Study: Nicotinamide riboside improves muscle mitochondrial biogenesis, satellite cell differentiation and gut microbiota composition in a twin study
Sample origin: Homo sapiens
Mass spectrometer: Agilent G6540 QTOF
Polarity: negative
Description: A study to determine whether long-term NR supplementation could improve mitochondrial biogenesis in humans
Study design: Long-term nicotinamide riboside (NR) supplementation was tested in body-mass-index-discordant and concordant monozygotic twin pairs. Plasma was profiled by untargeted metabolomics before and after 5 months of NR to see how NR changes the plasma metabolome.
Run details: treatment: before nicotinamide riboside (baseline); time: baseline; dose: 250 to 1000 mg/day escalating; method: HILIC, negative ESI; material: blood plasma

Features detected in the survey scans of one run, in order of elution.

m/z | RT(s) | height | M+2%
344.987 | 583 | 8.3e2 | -
430.994 | 583 | 8.1e2 | -
607.001 | 583 | 8.1e2 | -
350.992 | 585 | 1.0e3 | -
534.990 | 585 | 9.6e2 | -
390.999 | 585 | 9.6e2 | -
438.994 | 585 | 9.2e2 | -
316.989 | 585 | 9.0e2 | -
434.993 | 585 | 8.1e2 | -
422.998 | 586 | 8.3e2 | -
514.993 | 587 | 8.5e2 | -
336.988 | 587 | 8.4e2 | -
571.004 | 587 | 8.4e2 | -
408.996 | 587 | 8.6e2 | -
631.004 | 588 | 1.0e3 | -
500.997 | 588 | 9.8e2 | -
440.997 | 588 | 9.7e2 | -
450.995 | 588 | 8.7e2 | -
400.987 | 588 | 8.7e2 | -
376.986 | 588 | 8.6e2 | -
586.994 | 588 | 8.4e2 | -
354.993 | 588 | 8.1e2 | -
498.999 | 590 | 8.9e2 | -
522.997 | 590 | 9.2e2 | -
268.987 | 591 | 1.0e3 | -
376.992 | 591 | 9.1e2 | -
516.995 | 591 | 8.3e2 | -
496.998 | 591 | 8.3e2 | -
553.002 | 592 | 8.5e2 | -
503.002 | 592 | 8.2e2 | -
360.991 | 592 | 8.4e2 | -
309.001 | 593 | 1.0e3 | -
509.003 | 593 | 8.0e2 | -
466.996 | 594 | 8.6e2 | -
364.992 | 595 | 8.7e2 | -
661.013 | 595 | 8.2e2 | -
324.994 | 595 | 1.2e3 | -
545.003 | 595 | 8.6e2 | -
408.994 | 596 | 1.1e3 | -
468.993 | 596 | 8.5e2 | -
226.994 | 597 | 8.7e2 | -
430.995 | 597 | 8.5e2 | -
438.999 | 598 | 8.9e2 | -
484.990 | 599 | 8.2e2 | -
437.002 | 599 | 1.0e3 | -
364.999 | 599 | 9.5e2 | -
420.995 | 599 | 9.1e2 | -
422.999 | 600 | 8.3e2 | -
370.996 | 601 | 8.7e2 | -
376.991 | 602 | 9.0e2 | -
582.994 | 602 | 8.4e2 | -
374.990 | 603 | 9.5e2 | -
534.993 | 603 | 8.7e2 | -
294.986 | 604 | 1.0e3 | -
314.990 | 604 | 9.5e2 | -
488.997 | 604 | 8.9e2 | -
416.997 | 604 | 8.1e2 | -
538.996 | 604 | 8.1e2 | -
547.002 | 604 | 8.0e2 | -
134.865 | 604 | 8.1e2 | -
384.990 | 606 | 9.0e2 | -
338.996 | 606 | 8.8e2 | -
516.999 | 606 | 8.7e2 | -
544.996 | 607 | 9.0e2 | -
562.995 | 607 | 9.1e2 | -
604.997 | 607 | 8.7e2 | -
490.995 | 607 | 8.3e2 | -
408.992 | 609 | 9.6e2 | -
494.996 | 609 | 9.2e2 | -
450.988 | 609 | 8.4e2 | -
554.997 | 610 | 8.7e2 | -
432.995 | 610 | 9.4e2 | -
376.986 | 610 | 8.0e2 | -
418.995 | 611 | 1.0e3 | -
262.995 | 611 | 9.2e2 | -
1033.990 | 612 | 1.1e3 | -
226.995 | 612 | 1.1e3 | -
392.985 | 612 | 8.3e2 | -
308.997 | 612 | 8.4e2 | -
502.995 | 612 | 8.3e2 | -
540.997 | 613 | 8.1e2 | -
342.986 | 614 | 9.0e2 | -
440.993 | 614 | 8.7e2 | -
516.999 | 614 | 8.2e2 | -
472.997 | 614 | 9.3e2 | -
405.002 | 615 | 8.2e2 | -
487.000 | 615 | 8.0e2 | -
356.994 | 616 | 1.1e3 | -
300.993 | 617 | 8.3e2 | -
586.997 | 617 | 8.0e2 | -
446.997 | 618 | 8.5e2 | -
226.991 | 618 | 8.3e2 | -
386.997 | 618 | 8.1e2 | -
547.001 | 620 | 9.0e2 | -
660.997 | 620 | 8.2e2 | -
564.996 | 620 | 8.0e2 | -
458.990 | 620 | 9.1e2 | -
477.000 | 620 | 8.6e2 | -
418.994 | 620 | 8.6e2 | -
448.993 | 620 | 8.3e2 | -
